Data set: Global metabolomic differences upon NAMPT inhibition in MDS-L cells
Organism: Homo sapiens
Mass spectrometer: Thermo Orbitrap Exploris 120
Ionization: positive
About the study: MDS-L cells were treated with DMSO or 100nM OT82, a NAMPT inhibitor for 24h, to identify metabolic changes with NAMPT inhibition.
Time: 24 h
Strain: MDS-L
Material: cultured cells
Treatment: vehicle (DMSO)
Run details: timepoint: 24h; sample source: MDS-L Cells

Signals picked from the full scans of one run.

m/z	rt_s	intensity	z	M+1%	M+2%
102.128	2	1.7e5	-	-	-
120.028	2	4.9e4	-	-	-
112.520	2	8.5e4	-	-	-
114.526	2	5.9e4	-	-	-
77.500	2	6.0e4	-	-	-
67.996	3	6.8e4	-	-	-
108.015	3	3.5e4	-	-	-
156.991	3	2.2e5	-	-	-
113.029	3	6.7e4	-	-	-
295.871	3	5.3e4	-	-	-
290.913	3	3.6e4	-	-	-
299.913	3	3.3e4	-	-	-
89.008	3	4.5e5	-	-	-
107.020	3	2.8e5	-	-	-
110.520	3	1.7e5	-	-	-
282.910	3	1.7e5	-	-	-
155.994	3	1.4e5	-	-	-
285.894	3	1.1e5	-	-	-
288.892	3	5.2e4	-	-	-
196.994	3	4.3e4	-	-	-
170.985	3	4.2e4	-	-	-
96.010	3	3.9e4	-	-	-
303.904	3	3.7e4	-	-	-
137.483	3	3.1e4	-	-	-
180.990	3	4.3e5	1	23	-
183.988	3	3.9e5	-	-	-
115.964	3	3.8e5	-	-	-
118.086	3	2.9e5	-	-	-
140.962	3	1.9e5	-	-	-
142.959	3	1.9e5	-	-	-
276.897	3	1.7e5	-	-	-
152.995	3	1.4e5	-	-	-
119.029	3	1.3e5	-	-	-
116.524	3	1.3e5	-	-	-
188.000	3	9.4e4	-	-	-
170.488	3	9.3e4	-	-	-
264.873	3	8.1e4	-	-	-
290.887	3	7.5e4	-	-	-
235.960	3	7.4e4	-	-	-
78.500	3	5.6e4	-	-	-
127.972	3	5.2e4	-	-	-
125.530	3	5.2e4	-	-	-
197.001	3	4.7e4	-	-	-
119.536	3	4.6e4	-	-	-
109.524	3	4.5e4	-	-	-
155.967	3	3.7e4	-	-	-
140.981	3	3.4e4	-	-	-
241.216	3	3.0e4	-	-	-
274.901	3	2.9e4	-	-	-
126.972	4	5.0e5	-	-	-
144.982	4	3.9e5	-	-	-
111.969	4	3.8e5	-	-	-
91.506	4	2.9e5	-	-	-
114.964	4	1.8e5	-	-	-
110.519	4	1.4e5	-	-	-
172.006	4	1.3e5	-	-	-
87.506	4	1.1e5	-	-	-
149.988	4	1.1e5	-	-	-
129.979	4	1.0e5	-	-	-
184.485	4	1.0e5	-	-	-
177.980	4	8.9e4	-	-	-
163.984	4	6.3e4	-	-	-
456.168	4	6.2e4	-	-	-
289.889	4	5.7e4	-	-	-
201.991	4	4.9e4	-	-	-
193.989	4	4.7e4	-	-	-
96.515	4	4.7e4	-	-	-
118.943	4	4.6e4	-	-	-
213.946	4	4.1e4	-	-	-
252.937	4	3.4e4	-	-	-
221.985	4	3.2e4	-	-	-
282.883	4	2.8e4	-	-	-
195.993	4	3.8e5	-	-	-
167.999	4	3.3e5	1	6	-
305.899	4	2.6e5	-	-	-
157.974	4	1.8e5	-	-	-
328.915	4	1.8e5	-	-	-
181.988	4	1.4e5	-	-	-
259.894	4	1.3e5	-	-	-
101.020	4	8.8e4	-	-	-
160.970	4	7.9e4	-	-	-
201.973	4	6.7e4	-	-	-
173.985	4	6.7e4	-	-	-
125.536	4	6.3e4	-	-	-
121.966	4	6.2e4	-	-	-
141.015	4	5.4e4	-	-	-
122.964	4	4.4e4	-	-	-
336.803	4	3.9e4	-	-	-
291.885	4	3.0e4	-	-	-
129.903	4	3.0e4	-	-	-
90.007	4	4.3e5	-	-	-
109.023	4	4.0e5	-	-	-
143.959	4	2.1e5	-	-	-
161.970	4	2.0e5	-	-	-
200.000	4	1.9e5	-	-	-
178.991	4	1.3e5	-	-	-
86.006	4	1.3e5	-	-	-
119.029	4	1.3e5	-	-	-
155.974	4	1.2e5	-	-	-
117.530	4	1.2e5	-	-	-
200.996	4	1.1e5	-	-	-
111.530	4	8.7e4	-	-	-
224.989	4	7.4e4	-	-	-
271.917	4	7.4e4	-	-	-
158.972	4	7.3e4	-	-	-
100.932	4	7.3e4	-	-	-
119.517	4	5.3e4	-	-	-
239.995	4	4.1e4	-	-	-
317.900	4	4.1e4	-	-	-
326.920	4	4.0e4	-	-	-
318.792	4	3.9e4	-	-	-
72.937	4	3.9e4	-	-	-
219.473	4	3.8e4	-	-	-
92.015	4	3.6e4	-	-	-
138.995	4	3.6e4	-	-	-
197.985	4	3.4e4	-	-	-
150.996	4	3.3e4	-	-	-
101.023	4	3.2e4	-	-	-
307.900	4	3.0e4	-	-	-
161.973	4	2.9e4	-	-	-
99.011	5	3.9e5	-	-	-
125.986	5	2.9e5	-	-	-
78.999	5	1.6e5	-	-	-
86.506	5	8.6e4	-	-	-
318.887	5	8.5e4	-	-	-
113.029	5	7.7e4	-	-	-
160.964	5	5.7e4	-	-	-
277.860	5	5.5e4	-	-	-
286.892	5	5.4e4	-	-	-
191.001	5	5.1e4	-	-	-
331.916	5	5.0e4	-	-	-
246.863	5	4.6e4	-	-	-
142.956	5	4.2e4	-	-	-
153.993	5	2.9e4	-	-	-
138.480	5	1.8e5	-	-	-
112.967	5	1.6e5	-	-	-
101.012	5	1.5e5	-	-	-
105.016	5	1.5e5	-	-	-
77.001	5	1.2e5	-	-	-
241.884	5	1.1e5	-	-	-
107.518	5	9.2e4	-	-	-
168.999	5	5.4e4	-	-	-
303.921	5	4.1e4	-	-	-
69.495	5	4.0e4	-	-	-
173.978	5	3.8e4	-	-	-
249.939	5	3.5e4	-	-	-
178.975	5	3.3e4	-	-	-
66.491	5	3.0e4	-	-	-
275.960	5	2.9e4	-	-	-
249.593	5	2.9e4	-	-	-
105.520	5	3.6e5	-	-	-
98.016	5	1.5e5	-	-	-
143.963	5	4.8e4	-	-	-
277.905	5	3.7e4	-	-	-
173.001	5	3.1e4	-	-	-
288.889	5	3.0e4	-	-	-
115.050	5	3.0e4	-	-	-
120.028	5	5.0e4	-	-	-
127.979	5	4.7e4	-	-	-
354.932	5	3.9e4	-	-	-
248.901	5	3.8e4	-	-	-
196.997	5	3.0e4	-	-	-
89.011	6	8.2e4	-	-	-
89.002	6	6.4e4	-	-	-
97.534	6	3.7e4	-	-	-
92.006	6	3.1e4	-	-	-
156.991	6	2.4e5	-	-	-
94.012	6	5.2e4	-	-	-
74.060	6	4.1e4	-	-	-
85.065	6	3.2e4	-	-	-
143.070	6	3.1e4	-	-	-
72.937	6	2.9e4	-	-	-
222.113	6	4.1e4	-	-	-
141.055	6	3.0e4	-	-	-
247.468	6	2.8e4	-	-	-
112.520	6	8.3e4	-	-	-
112.021	6	5.4e4	-	-	-
270.887	6	3.0e4	-	-	-
119.957	6	2.9e4	-	-	-
173.080	7	2.8e4	-	-	-
78.999	7	1.1e5	-	-	-
102.011	7	3.2e4	-	-	-
140.981	7	3.1e4	-	-	-
115.075	7	3.3e4	-	-	-
143.959	7	1.6e5	-	-	-
133.927	7	2.9e4	-	-	-
165.983	8	1.1e5	-	-	-
273.891	8	6.4e4	-	-	-
177.477	8	4.0e4	-	-	-
70.013	8	3.9e5	-	-	-
98.016	8	6.2e4	-	-	-
114.027	8	4.6e4	-	-	-
153.959	8	3.7e4	-	-	-
154.475	8	3.2e4	-	-	-
238.431	8	3.7e4	-	-	-
127.075	8	3.4e4	-	-	-
271.894	8	3.0e4	-	-	-
78.999	9	1.1e5	-	-	-
68.993	9	4.2e5	-	-	-
120.028	10	4.9e4	-	-	-
301.474	10	3.9e4	-	-	-
96.045	10	3.8e4	-	-	-
70.493	10	3.1e4	-	-	-
254.378	10	2.8e4	-	-	-
119.029	10	8.8e4	-	-	-
98.016	10	5.6e4	-	-	-
68.993	11	3.5e5	-	-	-
83.039	11	5.3e4	-	-	-
231.916	11	3.0e4	-	-	-
252.886	11	4.6e4	-	-	-
129.018	11	2.8e4	-	-	-
113.029	11	3.4e4	-	-	-
157.086	11	3.0e4	-	-	-
115.964	12	2.9e5	-	-	-
133.975	12	7.2e4	-	-	-
264.381	12	3.7e4	-	-	-
266.884	12	9.3e4	-	-	-
91.505	12	2.8e5	-	-	-
259.402	12	5.5e4	-	-	-
91.024	12	3.0e4	-	-	-
113.029	13	4.2e4	-	-	-
261.891	13	3.8e4	-	-	-
87.506	13	3.6e4	-	-	-
112.520	13	8.1e4	-	-	-
93.034	13	2.8e4	-	-	-
143.959	13	1.3e5	-	-	-
140.069	13	3.1e4	-	-	-
157.086	14	3.3e4	-	-	-
180.065	14	3.0e4	-	-	-
78.500	14	3.5e4	-	-	-
120.027	14	5.8e4	-	-	-
292.376	15	1.2e5	-	-	-
78.500	15	3.3e4	-	-	-
78.999	16	9.0e4	-	-	-
119.029	16	6.1e4	-	-	-
175.955	16	3.1e4	-	-	-
113.029	16	3.1e4	-	-	-
118.029	16	3.0e4	-	-	-
181.996	16	5.3e4	-	-	-
254.378	16	3.5e4	-	-	-
87.506	16	3.0e4	-	-	-
101.060	16	4.8e4	-	-	-
112.520	17	6.1e4	-	-	-
217.003	17	3.8e4	-	-	-
231.916	17	3.0e4	-	-	-
110.009	17	3.0e4	-	-	-
275.889	18	1.1e5	-	-	-
255.376	18	9.8e4	-	-	-
187.960	18	4.6e4	-	-	-
246.370	18	3.6e4	-	-	-
199.988	18	3.0e5	1	5	-
115.964	18	2.8e5	-	-	-
114.972	18	2.3e5	-	-	-
303.884	18	1.8e5	-	-	-
149.956	18	1.8e5	-	-	-
159.962	18	6.4e4	-	-	-
163.940	18	4.4e4	-	-	-
112.021	18	3.5e4	-	-	-
83.038	18	9.5e4	-	-	-
187.096	18	3.2e4	-	-	-
101.011	19	8.8e4	-	-	-
306.892	19	3.1e4	-	-	-
112.520	19	5.8e4	-	-	-
119.029	19	4.9e4	-	-	-
118.086	19	2.7e5	-	-	-
100.033	20	3.2e4	-	-	-
174.977	20	4.1e4	-	-	-
199.988	20	2.9e5	-	-	-
148.977	21	3.7e5	-	-	-
68.993	21	2.6e5	-	-	-
254.949	21	7.4e4	-	-	-
112.520	21	5.0e4	-	-	-
175.942	21	4.1e4	-	-	-
175.977	21	2.9e4	-	-	-
120.027	21	5.0e4	-	-	-
113.029	21	3.0e4	-	-	-
467.801	22	5.6e4	-	-	-
208.944	22	5.0e4	-	-	-
185.989	22	3.3e4	-	-	-
143.959	23	1.1e5	-	-	-
101.012	23	9.0e4	-	-	-
119.029	23	4.6e4	-	-	-
120.027	23	4.4e4	-	-	-
113.029	23	3.0e4	-	-	-
112.520	23	7.8e4	-	-	-
98.060	23	3.1e4	-	-	-
119.029	24	4.3e4	-	-	-
115.964	25	2.6e5	-	-	-
169.998	25	3.6e4	-	-	-
87.506	25	3.4e4	-	-	-
68.993	25	1.9e5	-	-	-
157.086	26	3.0e4	-	-	-
93.034	26	3.2e4	-	-	-
68.993	26	2.0e5	-	-	-
101.011	26	9.0e4	-	-	-
79.520	26	3.0e4	-	-	-
169.977	26	2.8e4	-	-	-
118.086	27	2.6e5	-	-	-
112.520	27	6.9e4	-	-	-
181.996	27	3.6e4	-	-	-
120.027	28	4.2e4	-	-	-
173.080	28	3.2e4	-	-	-
98.016	29	3.4e4	-	-	-
70.013	29	4.9e5	-	-	-
101.012	29	8.1e4	-	-	-
112.520	29	7.7e4	-	-	-
159.965	30	1.0e5	-	-	-
83.038	30	7.8e4	-	-	-
167.070	30	3.0e4	-	-	-
113.030	31	3.2e4	-	-	-
236.939	32	1.6e5	-	-	-
120.027	32	5.0e4	-	-	-
119.029	32	4.8e4	-	-	-
148.958	32	2.9e4	-	-	-
199.988	32	2.8e5	-	-	-
485.812	32	5.3e4	-	-	-
181.996	32	3.3e4	-	-	-
117.935	32	4.0e4	-	-	-
118.086	33	2.6e5	-	-	-
115.964	33	2.4e5	-	-	-
91.009	33	4.6e4	-	-	-
258.886	33	3.1e4	-	-	-
261.891	33	2.8e4	-	-	-
200.766	33	1.2e5	3	31	-
291.640	34	4.7e4	-	-	-
307.653	34	1.9e5	2	30	-
94.545	34	1.2e5	-	-	-
300.645	34	6.1e4	-	-	-
119.029	34	4.8e4	-	-	-
68.993	34	3.1e5	-	-	-
74.531	34	2.1e5	-	-	-
101.012	34	7.5e4	-	-	-
98.016	34	5.4e4	-	-	-
155.994	34	5.3e4	-	-	-
305.900	34	5.1e4	-	-	-
173.985	34	2.9e4	-	-	-
89.011	34	2.9e4	-	-	-
74.032	34	1.3e5	-	-	-
132.077	34	9.0e4	-	-	-
146.030	34	8.0e4	-	-	-
160.972	34	4.4e4	-	-	-
171.100	34	3.1e4	-	-	-
123.040	35	5.0e5	1	12	13
94.546	35	3.6e5	-	-	-
96.553	35	2.8e5	-	-	-
152.036	35	1.8e5	-	-	-
343.145	35	1.7e5	2	32	-
255.939	35	1.4e5	-	-	-
91.045	35	9.8e4	-	-	-
169.046	35	7.7e4	-	-	-
112.520	35	6.6e4	-	-	-
273.949	35	5.8e4	-	-	-
111.010	35	4.8e4	-	-	-
118.035	35	4.4e4	-	-	-
87.506	35	3.9e4	-	-	-
80.034	35	3.7e4	-	-	-
273.892	35	3.7e4	-	-	-
168.051	35	3.5e4	-	-	-
95.546	35	3.4e4	-	-	-
74.531	35	3.3e5	-	-	-
74.032	35	2.8e5	-	-	-
115.964	35	2.3e5	-	-	-
91.543	35	2.0e5	-	-	-
100.025	35	2.0e5	1	9	11
94.547	35	1.9e5	-	-	-
72.028	35	1.3e5	-	-	-
141.051	35	1.1e5	-	-	-
82.014	35	9.8e4	-	-	-
250.960	35	7.1e4	-	-	-
242.000	35	6.7e4	-	-	-
272.942	35	6.3e4	-	-	-
234.431	35	5.4e4	-	-	-
103.053	35	5.0e4	-	-	-
119.029	35	4.9e4	-	-	-
176.092	35	4.6e4	-	-	-
204.087	35	3.6e4	-	-	-
82.039	35	3.4e4	-	-	-
224.128	35	3.3e4	-	-	-
203.007	35	3.3e4	-	-	-
80.049	35	3.3e4	-	-	-
265.016	35	3.2e4	-	-	-
65.575	35	3.2e4	-	-	-
97.053	35	3.1e4	-	-	-
102.553	35	4.8e5	-	-	-
95.044	35	4.0e5	-	-	-
110.009	35	3.7e5	1	6	14
65.073	35	2.3e5	-	-	-
74.033	35	1.4e5	-	-	-
89.545	35	1.2e5	-	-	-
85.089	35	1.2e5	-	-	-
71.529	35	1.0e5	-	-	-
84.038	35	8.5e4	-	-	-
129.020	35	8.2e4	-	-	-
103.552	35	7.7e4	-	-	-
227.944	35	4.6e4	-	-	-
103.051	35	3.5e4	-	-	-
92.541	35	3.5e4	-	-	-
71.531	35	3.4e4	-	-	-
92.040	35	3.2e4	-	-	-
135.945	35	3.0e4	-	-	-
